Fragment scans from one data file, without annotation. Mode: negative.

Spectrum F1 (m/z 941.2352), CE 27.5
Peak m/z: 133.0650, 148.0520, 163.0756, 253.0504, 281.0456, 282.0490, 296.0325, 311.0562
norm. int.: 1260, 920, 870, 2310, 10000, 520, 1150, 2330

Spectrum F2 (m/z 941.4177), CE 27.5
Peak m/z: 83.0126, 125.0234, 137.0234, 146.0363, 164.0101, 165.0185, 167.0340, 174.0316, 179.0342, 271.1335, 313.1449, 325.1444, 419.1872, 437.1982, 773.3745, 879.4116, 923.4053, 941.4189
norm. int.: 2090, 10000, 7759, 2839, 2030, 4629, 3130, 1310, 1530, 3491, 1970, 1350, 1960, 1331, 1810, 1591, 6860, 4551

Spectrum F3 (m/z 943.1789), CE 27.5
Peak m/z: 123.0442, 125.0234, 167.0341, 169.0134, 285.0408, 313.0562, 481.0988, 482.1017
norm. int.: 1810, 2080, 4370, 2010, 560, 1240, 10000, 940

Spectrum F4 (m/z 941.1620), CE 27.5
Peak m/z: 107.0127, 121.0284, 151.0027, 178.9978, 301.0351, 316.0221, 463.0880, 477.0673
norm. int.: 690, 600, 2610, 1310, 10000, 700, 730, 6421

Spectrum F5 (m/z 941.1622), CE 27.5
Peak m/z: 107.0128, 121.0286, 125.0233, 151.0029, 163.0024, 169.0139, 178.9976, 255.0299, 271.0245, 300.0277, 301.0354, 302.0382, 463.0881, 477.0667, 477.1394, 478.0742
norm. int.: 830, 660, 630, 2610, 410, 1000, 1379, 970, 1090, 2190, 10000, 610, 4270, 7832, 2561, 510

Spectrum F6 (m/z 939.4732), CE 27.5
Peak m/z: 71.0126, 89.0233, 101.0233, 113.0233, 125.0236, 169.0133, 201.1125, 209.1178, 227.1290, 277.2171, 379.1260, 397.1347, 415.1471, 581.2460, 589.2521, 675.3607, 859.4707, 939.4841
norm. int.: 1320, 1520, 1270, 800, 2040, 780, 10000, 9058, 2159, 6221, 970, 8350, 2061, 860, 810, 1460, 1070, 1810

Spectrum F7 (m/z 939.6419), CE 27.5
Peak m/z: 71.0126, 125.0232, 134.0367, 150.0313, 169.0134, 903.6657, 939.6415
norm. int.: 260, 510, 180, 220, 220, 570, 10000

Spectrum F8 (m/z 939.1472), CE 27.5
Peak m/z: 71.0126, 85.0282, 113.0234, 151.0028, 229.0502, 255.0300, 283.0251, 285.0407, 301.0353, 302.0385, 477.0676
norm. int.: 410, 400, 510, 500, 430, 460, 410, 1150, 10000, 470, 4670

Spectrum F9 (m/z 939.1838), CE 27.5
Peak m/z: 71.0125, 85.0283, 113.0233, 175.0239, 227.0342, 243.0297, 255.0297, 271.0247, 284.0325, 300.0274, 315.0510, 316.0542, 447.0928, 491.0833
norm. int.: 460, 660, 1160, 540, 500, 520, 1429, 1720, 620, 3210, 10000, 500, 1240, 2539

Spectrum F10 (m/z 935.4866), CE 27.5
Peak m/z: 71.0126, 83.0491, 85.0283, 89.0232, 96.9590, 101.0234, 113.0233, 125.0234, 171.1019, 209.1178, 211.1334, 227.1285, 229.1443, 309.2071, 327.2177, 328.2216, 397.1350, 415.1460
norm. int.: 1160, 510, 980, 970, 580, 820, 460, 660, 1880, 5801, 1230, 690, 850, 790, 10000, 590, 2739, 1450

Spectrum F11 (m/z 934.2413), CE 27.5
Peak m/z: 69.9769, 71.0126, 115.0026, 132.0292, 267.0659, 279.0660, 282.0902, 294.0904, 297.1135, 300.0283, 301.0338, 353.1000, 409.1156, 424.1427, 447.0930, 486.1406, 487.1454
norm. int.: 480, 520, 910, 570, 1030, 890, 830, 670, 1290, 700, 510, 560, 410, 500, 880, 10000, 1070

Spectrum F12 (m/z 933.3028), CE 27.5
Peak m/z: 268.0375, 283.0611, 284.0634, 325.0717
norm. int.: 4221, 10000, 580, 640

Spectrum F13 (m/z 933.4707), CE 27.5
Peak m/z: 148.0520, 149.0554, 163.0756, 164.0789, 521.3326
norm. int.: 9941, 580, 10000, 610, 740

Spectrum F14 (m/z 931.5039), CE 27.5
Peak m/z: 71.0126, 78.9578, 89.0232, 101.0237, 125.0237, 143.0342, 209.1178, 211.1324, 227.1287, 255.2333, 277.2170, 379.1248, 397.1346, 415.1454, 589.2484, 653.3723, 718.0439, 931.5157
norm. int.: 2100, 1100, 1490, 1310, 1310, 1360, 10000, 2061, 2981, 6729, 1190, 2000, 9082, 1470, 1541, 1820, 1281, 4919

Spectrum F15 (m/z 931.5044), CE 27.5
Peak m/z: 71.0126, 89.0231, 98.0452, 125.0235, 209.1179, 227.1284, 228.9518, 255.2325, 379.1245, 397.1348, 499.9779, 507.3091, 931.5036
norm. int.: 1530, 1080, 720, 1281, 10000, 2620, 790, 5151, 2070, 6362, 1150, 1070, 3960

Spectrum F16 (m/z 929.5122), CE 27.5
Peak m/z: 71.0126, 85.0284, 89.0231, 101.0232, 113.0235, 125.0235, 161.0448, 183.1379, 211.1335, 212.1371, 235.0823, 277.2174, 379.1254, 397.1353, 415.1462, 591.2649, 609.2828
norm. int.: 1610, 420, 1160, 1270, 860, 510, 420, 800, 10000, 450, 460, 4370, 1070, 3169, 740, 480, 520

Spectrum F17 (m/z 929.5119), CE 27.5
Peak m/z: 71.0126, 85.0284, 89.0232, 101.0233, 113.0233, 125.0232, 161.0446, 183.1384, 211.1334, 235.0821, 277.2173, 379.1245, 397.1351, 415.1456
norm. int.: 1660, 480, 1320, 1281, 780, 640, 400, 630, 10000, 480, 6108, 1210, 4451, 1120

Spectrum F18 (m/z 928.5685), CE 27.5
Peak m/z: 78.9578, 96.9685, 152.9949, 171.0057, 433.2359
norm. int.: 5439, 680, 10000, 400, 3601

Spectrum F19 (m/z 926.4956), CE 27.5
Peak m/z: 71.0127, 149.8635, 159.0524, 171.1023, 209.1176, 230.0768, 243.2041, 627.4550, 768.3220, 796.0563
norm. int.: 4121, 3101, 2681, 3701, 10000, 4861, 3201, 3120, 3240, 3301

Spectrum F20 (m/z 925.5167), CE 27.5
Peak m/z: 71.0125, 73.0281, 75.0074, 83.0126, 85.0282, 87.0074, 87.0438, 89.0231, 95.0126, 99.0075, 101.0233, 113.0233, 131.0341, 143.0340, 205.0712, 439.3566, 509.3969, 925.5162
norm. int.: 2920, 1020, 1270, 480, 1851, 990, 290, 570, 530, 1300, 1080, 1110, 460, 600, 360, 470, 310, 10000

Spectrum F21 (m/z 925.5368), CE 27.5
Peak m/z: 71.0126, 89.0233, 101.0233, 113.0234, 125.0233, 171.1018, 199.0971, 201.1132, 207.1017, 209.1180, 225.1126, 235.0817, 255.2323, 283.2642, 397.1349, 415.1453, 889.5210, 925.5417
norm. int.: 10000, 1541, 1240, 760, 820, 4290, 930, 830, 1490, 1180, 1100, 800, 740, 5742, 3721, 1150, 680, 820

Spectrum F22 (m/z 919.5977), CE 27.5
Peak m/z: 95.0489, 121.1011, 171.1016, 275.2010, 293.2133, 503.2673, 607.3682, 608.3710, 625.3788, 626.3843
norm. int.: 760, 570, 460, 540, 620, 1740, 10000, 1110, 3621, 400

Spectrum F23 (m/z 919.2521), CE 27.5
Peak m/z: 209.0814, 255.0294, 284.0326, 299.0560, 300.0591, 503.1200
norm. int.: 1379, 490, 5742, 10000, 440, 910

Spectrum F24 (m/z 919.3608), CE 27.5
Peak m/z: 71.0125, 73.0282, 83.0125, 85.0282, 89.0231, 95.0125, 99.0074, 101.0232, 113.0233, 161.0448, 239.0347, 254.0584, 282.0534, 297.0765, 355.2122, 373.2231, 415.2337, 416.2371
norm. int.: 5571, 1880, 770, 3030, 670, 630, 910, 5132, 2859, 2010, 620, 480, 1960, 3269, 830, 7690, 10000, 600

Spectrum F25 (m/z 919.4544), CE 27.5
Peak m/z: 71.0125, 73.0282, 83.0126, 85.0283, 89.0232, 95.0126, 99.0077, 101.0232, 113.0232, 161.0444, 239.0347, 282.0550, 297.0765, 355.2121, 373.2231, 374.2252, 415.2333, 416.2348
norm. int.: 4541, 1530, 640, 2260, 530, 480, 760, 3379, 2280, 1820, 440, 1060, 1949, 560, 7139, 660, 10000, 800

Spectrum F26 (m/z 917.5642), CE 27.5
Peak m/z: 71.0126, 87.0076, 96.9592, 121.1012, 125.0233, 171.1020, 231.2114, 275.2017, 276.2054, 293.2125, 294.2163, 387.2535, 623.3453
norm. int.: 710, 640, 670, 1650, 400, 4980, 420, 9160, 430, 10000, 680, 450, 1520

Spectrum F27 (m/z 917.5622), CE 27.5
Peak m/z: 71.0126, 87.0076, 96.9588, 121.1012, 171.1019, 275.2014, 276.2049, 293.2122, 294.2159, 623.3419
norm. int.: 610, 840, 1020, 1320, 4851, 7871, 720, 10000, 750, 1520

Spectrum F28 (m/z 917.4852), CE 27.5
Peak m/z: 71.0125, 87.0077, 89.0231, 101.0232, 125.0236, 171.1021, 201.1125, 207.1017, 209.1182, 211.1333, 225.1125, 255.2323, 277.2176, 293.2126, 397.1350, 415.1446, 653.3790, 917.4787
norm. int.: 10000, 1820, 1200, 1720, 1190, 1600, 4431, 1479, 3250, 1040, 1870, 1910, 1890, 4050, 4839, 1740, 1060, 1780

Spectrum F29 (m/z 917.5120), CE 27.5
Peak m/z: 71.0126, 83.0492, 85.0282, 89.0232, 101.0232, 113.0232, 125.0234, 129.0182, 161.0451, 179.0552, 209.1178, 210.1206, 227.1282, 277.2174, 379.1236, 397.1355, 415.1466
norm. int.: 2529, 490, 470, 990, 980, 610, 700, 470, 550, 450, 10000, 410, 1240, 3850, 700, 4060, 600

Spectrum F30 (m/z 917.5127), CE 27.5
Peak m/z: 71.0126, 85.0284, 87.0075, 89.0231, 96.9590, 97.0284, 101.0230, 125.0233, 161.0448, 201.1121, 209.1177, 211.1331, 227.1281, 235.0820, 277.2172, 379.1250, 397.1349, 415.1448
norm. int.: 2510, 730, 750, 1550, 1790, 590, 1260, 650, 550, 710, 10000, 760, 1479, 810, 5752, 1100, 5298, 1170

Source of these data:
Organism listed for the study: Indigofera bungeana
Mass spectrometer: Q Exactive
Title: Reference metabolome of Indigofera bungeana, several tissues, redundant spectra removed
